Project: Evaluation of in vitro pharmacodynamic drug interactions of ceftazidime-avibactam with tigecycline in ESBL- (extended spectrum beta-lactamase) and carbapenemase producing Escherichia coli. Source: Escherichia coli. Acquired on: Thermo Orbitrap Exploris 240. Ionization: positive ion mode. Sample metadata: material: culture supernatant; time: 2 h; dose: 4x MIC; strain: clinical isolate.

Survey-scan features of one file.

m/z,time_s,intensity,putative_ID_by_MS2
122.081,203,8.8e6,
544.370,204,9.1e6,
235.119,205,4.7e7,C11H15N4O2+
104.107,206,1.3e8,
104.107,210,1.5e8,
122.081,210,7.5e6,
522.422,213,1.6e7,
105.110,213,8.1e6,
104.107,214,1.6e8,
316.223,214,9.1e7,C15H30N3O4+
199.144,214,1.0e7,C10H19N2O2+
104.107,215,1.4e8,
237.134,215,1.2e7,
231.170,216,6.4e8,C11H23N2O3+
235.119,216,6.0e7,C11H15N4O2+
546.386,217,1.0e7,
336.191,218,2.2e7,
247.107,220,9.4e6,C13H15N2O3+
231.170,221,7.4e8,C11H23N2O3+
235.119,221,6.3e7,C11H15N4O2+
72.081,221,1.6e7,
270.192,224,2.4e8,C12H24N5O2+
130.097,225,1.8e7,C5H12N3O+
70.065,225,1.2e7,
132.102,227,1.6e7,C6H14NO2+
122.081,228,9.0e6,
229.154,230,2.1e8,
116.070,230,1.6e7,
122.081,230,8.9e6,
304.176,232,1.7e7,
314.207,233,3.4e7,
104.107,233,1.0e7,Choline; C5H14NO [M]+
229.154,235,2.5e8,
132.102,237,3.4e7,C6H14NO2+
116.070,237,1.6e7,
166.086,239,8.0e6,C9H12NO2+
132.102,240,4.3e7,C6H14NO2+
235.119,244,3.6e7,C11H15N4O2+
510.328,245,1.3e7,
122.081,247,8.6e6,
